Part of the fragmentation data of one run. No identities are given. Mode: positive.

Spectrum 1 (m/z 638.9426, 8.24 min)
• 117.096:1.00
• 612.416:0.85
• 175.138:0.80
• 389.217:0.78
• 505.298:0.77
• 612.919:0.69
• 447.259:0.65
• 233.180:0.62
• 186.127:0.62
• 157.124:0.46
• 331.172:0.41
• 621.381:0.39
• 447.294:0.37
• 331.212:0.34

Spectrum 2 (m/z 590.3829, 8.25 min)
• 590.386:1.00
• 554.374:0.55
• 554.876:0.22
• 555.378:0.13
• 117.093:0.12
• 443.250:0.12
• 587.332:0.11
• 321.075:0.11
• 175.137:0.10
• 587.374:0.09
• 176.994:0.09
• 389.253:0.09
• 588.347:0.08
• 587.029:0.07

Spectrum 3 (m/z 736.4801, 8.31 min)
• 736.478:1.00
• 175.137:0.07
• 117.095:0.06
• 157.107:0.04
• 389.253:0.03
• 186.128:0.03
• 233.180:0.03
• 447.294:0.03
• 637.380:0.02
• 579.333:0.02
• 405.211:0.02
• 521.295:0.02
• 695.420:0.02
• 505.340:0.02

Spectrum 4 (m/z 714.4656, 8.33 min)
• 714.465:1.00
• 175.136:0.05
• 117.095:0.05
• 709.433:0.03
• 186.128:0.03
• 593.349:0.03
• 419.225:0.03
• 103.044:0.03
• 233.178:0.03
• 157.107:0.02
• 477.265:0.02
• 389.251:0.02
• 157.129:0.02
• 535.317:0.02

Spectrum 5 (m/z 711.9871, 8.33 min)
• 175.135:1.00
• 117.095:0.85
• 709.429:0.85
• 233.178:0.61
• 103.044:0.60
• 186.128:0.53
• 389.251:0.52
• 651.388:0.51
• 157.127:0.45
• 419.229:0.44
• 593.351:0.43
• 361.189:0.42
• 447.289:0.42
• 115.080:0.40

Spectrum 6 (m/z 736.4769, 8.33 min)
• 736.479:1.00
• 175.136:0.09
• 117.096:0.08
• 389.251:0.04
• 103.042:0.04
• 233.177:0.03
• 157.109:0.03
• 157.124:0.03
• 447.292:0.03
• 186.127:0.03
• 695.422:0.03
• 579.335:0.03
• 405.210:0.03
• 521.294:0.03

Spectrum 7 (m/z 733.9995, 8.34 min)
• 117.096:1.00
• 730.494:0.99
• 175.138:0.83
• 730.993:0.60
• 99.085:0.44
• 695.422:0.42
• 157.127:0.41
• 233.177:0.39
• 637.377:0.38
• 103.044:0.31
• 108.092:0.29
• 729.987:0.28
• 347.170:0.26
• 371.242:0.26

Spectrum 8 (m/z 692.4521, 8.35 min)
• 692.452:1.00
• 117.095:0.08
• 175.137:0.05
• 389.253:0.04
• 233.175:0.03
• 99.084:0.03
• 607.371:0.03
• 103.044:0.03
• 433.235:0.03
• 491.279:0.02
• 375.199:0.02
• 313.199:0.02
• 549.325:0.02
• 447.293:0.02

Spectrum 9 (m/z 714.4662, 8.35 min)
• 714.465:1.00
• 117.096:0.08
• 175.136:0.05
• 709.430:0.03
• 477.267:0.03
• 419.227:0.03
• 389.254:0.03
• 535.311:0.03
• 447.298:0.03
• 157.108:0.03
• 505.340:0.02
• 103.044:0.02
• 157.126:0.02
• 99.085:0.02

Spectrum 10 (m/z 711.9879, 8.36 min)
• 117.095:1.00
• 709.450:0.72
• 175.137:0.67
• 708.477:0.50
• 709.128:0.40
• 708.791:0.40
• 389.256:0.39
• 233.178:0.38
• 419.224:0.38
• 708.978:0.38
• 477.266:0.37
• 447.292:0.36
• 186.128:0.35
• 115.079:0.31

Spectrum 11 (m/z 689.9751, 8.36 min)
• 117.095:1.00
• 233.178:0.63
• 175.136:0.41
• 665.412:0.41
• 433.240:0.40
• 186.129:0.39
• 157.126:0.34
• 389.252:0.33
• 99.085:0.33
• 607.371:0.33
• 491.283:0.32
• 447.297:0.32
• 663.444:0.31
• 157.110:0.28

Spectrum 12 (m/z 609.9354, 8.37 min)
• 447.293:1.00
• 117.095:0.94
• 505.336:0.92
• 389.251:0.80
• 175.137:0.72
• 313.199:0.58
• 563.382:0.51
• 108.091:0.49
• 371.240:0.38
• 133.091:0.38
• 606.720:0.36
• 233.181:0.35
• 186.127:0.32
• 564.383:0.31

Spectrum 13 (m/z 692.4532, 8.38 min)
• 692.453:1.00
• 117.095:0.07
• 175.136:0.05
• 389.255:0.05
• 103.044:0.04
• 433.241:0.04
• 491.285:0.03
• 186.128:0.03
• 607.366:0.03
• 157.108:0.03
• 375.200:0.03
• 665.407:0.03
• 447.291:0.03
• 233.179:0.02

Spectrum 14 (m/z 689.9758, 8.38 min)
• 175.136:1.00
• 117.095:0.68
• 233.179:0.45
• 665.413:0.44
• 447.290:0.40
• 157.126:0.39
• 389.254:0.36
• 549.321:0.34
• 607.371:0.33
• 433.242:0.31
• 491.285:0.30
• 99.084:0.27
• 375.201:0.26
• 313.204:0.25

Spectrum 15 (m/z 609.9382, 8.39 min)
• 117.095:1.00
• 447.292:0.80
• 389.250:0.70
• 175.135:0.67
• 505.334:0.48
• 369.353:0.48
• 563.373:0.39
• 331.208:0.36
• 87.049:0.35
• 233.179:0.30
• 313.201:0.29
• 99.087:0.28
• 115.080:0.27
• 157.125:0.25

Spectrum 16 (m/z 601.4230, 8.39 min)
• 117.095:1.00
• 389.253:0.70
• 447.293:0.58
• 89.063:0.50
• 505.335:0.48
• 133.090:0.48
• 175.137:0.44
• 599.424:0.36
• 563.379:0.32
• 331.209:0.28
• 313.202:0.25
• 599.375:0.24
• 448.307:0.23
• 371.245:0.23

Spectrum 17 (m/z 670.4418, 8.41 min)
• 670.438:1.00
• 117.095:0.06
• 389.215:0.05
• 175.136:0.05
• 641.438:0.05
• 233.177:0.04
• 389.249:0.03
• 563.346:0.03
• 157.126:0.03
• 186.125:0.03
• 331.212:0.03
• 505.299:0.03
• 621.383:0.03
• 313.201:0.02

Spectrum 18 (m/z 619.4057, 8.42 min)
• 619.405:1.00
• 583.394:0.34
• 616.400:0.33
• 583.899:0.22
• 616.737:0.21
• 616.064:0.17
• 617.069:0.12
• 584.400:0.10
• 117.095:0.09
• 617.404:0.05
• 389.246:0.05
• 447.291:0.04
• 131.075:0.04
• 175.134:0.04

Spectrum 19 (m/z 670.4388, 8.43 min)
• 670.439:1.00
• 117.095:0.06
• 175.135:0.04
• 641.432:0.03
• 505.299:0.03
• 389.250:0.03
• 447.255:0.03
• 233.177:0.03
• 186.128:0.02
• 331.210:0.02
• 99.084:0.02
• 641.942:0.02
• 621.386:0.02
• 563.342:0.02

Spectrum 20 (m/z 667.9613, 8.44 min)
• 117.095:1.00
• 664.766:0.92
• 665.097:0.91
• 665.436:0.82
• 175.138:0.71
• 447.262:0.58
• 447.297:0.55
• 641.433:0.52
• 389.250:0.51
• 233.177:0.50
• 665.769:0.48
• 186.127:0.47
• 313.201:0.46
• 621.381:0.40

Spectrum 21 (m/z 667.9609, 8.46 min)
• 665.101:1.00
• 664.764:0.83
• 665.434:0.72
• 117.095:0.63
• 175.136:0.56
• 447.261:0.51
• 117.058:0.40
• 389.252:0.36
• 389.217:0.36
• 233.178:0.31
• 665.766:0.31
• 621.384:0.28
• 505.302:0.24
• 563.339:0.22

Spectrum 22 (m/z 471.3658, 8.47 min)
• 471.366:1.00
• 187.040:0.15
• 363.175:0.05
• 251.048:0.04
• 307.115:0.03

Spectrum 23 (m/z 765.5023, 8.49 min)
• 765.501:1.00
• 117.095:0.13
• 175.136:0.08
• 186.128:0.06
• 637.378:0.05
• 753.463:0.04
• 389.251:0.04
• 157.126:0.04
• 695.419:0.03
• 331.209:0.03
• 233.176:0.03
• 463.255:0.03
• 99.084:0.03
• 87.049:0.03

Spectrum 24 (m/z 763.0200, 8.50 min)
• 175.136:1.00
• 117.096:0.90
• 389.253:0.45
• 759.514:0.42
• 233.177:0.39
• 186.128:0.38
• 695.422:0.35
• 521.295:0.34
• 447.296:0.33
• 753.455:0.31
• 637.376:0.30
• 157.127:0.30
• 157.108:0.29
• 463.254:0.25

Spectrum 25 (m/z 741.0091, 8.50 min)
• 117.094:1.00
• 175.136:0.65
• 157.126:0.55
• 99.085:0.46
• 389.257:0.41
• 447.292:0.37
• 115.080:0.37
• 709.435:0.37
• 87.048:0.33
• 233.179:0.30
• 186.128:0.30
• 361.187:0.29
• 157.107:0.28
• 593.352:0.25

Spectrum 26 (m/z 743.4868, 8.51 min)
• 743.486:1.00
• 117.095:0.07
• 175.135:0.04
• 709.432:0.04
• 389.251:0.04
• 186.128:0.03
• 505.334:0.03
• 157.108:0.03
• 651.396:0.03
• 593.352:0.03
• 361.186:0.03
• 103.044:0.03
• 233.177:0.03
• 313.201:0.03

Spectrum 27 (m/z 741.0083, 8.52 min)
• 117.095:1.00
• 175.137:0.96
• 233.178:0.62
• 651.398:0.52
• 186.128:0.51
• 535.313:0.40
• 157.126:0.40
• 103.044:0.39
• 389.252:0.36
• 737.501:0.34
• 447.296:0.31
• 99.085:0.31
• 709.439:0.30
• 108.090:0.30

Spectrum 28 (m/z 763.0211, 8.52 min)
• 117.094:1.00
• 759.512:0.89
• 175.135:0.76
• 233.177:0.69
• 186.129:0.58
• 103.044:0.56
• 695.420:0.51
• 760.018:0.51
• 115.080:0.44
• 157.125:0.44
• 389.253:0.41
• 753.454:0.41
• 637.374:0.40
• 99.086:0.33

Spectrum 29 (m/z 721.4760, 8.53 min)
• 721.471:1.00
• 117.094:0.08
• 175.136:0.06
• 433.243:0.05
• 233.178:0.04
• 447.292:0.04
• 505.335:0.04
• 99.085:0.03
• 375.199:0.03
• 607.369:0.03
• 389.252:0.03
• 665.403:0.03
• 157.125:0.03
• 186.127:0.03

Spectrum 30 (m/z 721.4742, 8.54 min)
• 721.473:1.00
• 117.096:0.08
• 175.137:0.06
• 447.291:0.04
• 433.241:0.04
• 491.282:0.03
• 665.411:0.03
• 103.044:0.03
• 389.252:0.02
• 549.326:0.02
• 99.084:0.02
• 375.199:0.02
• 233.175:0.02
• 607.372:0.02

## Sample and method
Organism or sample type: Mus musculus
Instrument: impact
Study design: Fecal metabolomics of mice infected with Trypanosoma cruzi (Chagas disease model) compared with uninfected mice. Feces were collected repeatedly from before infection up to 90 days post-infection.
Health: healthy
Material: feces
Time: day 28 post-infection
Treatment: uninfected control
Latitude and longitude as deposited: 32.84 N, 117.26 W
Extract: 50% methanol
Method: LC-MS C18 positive ESI, maXis Impact
Infection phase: post
Repository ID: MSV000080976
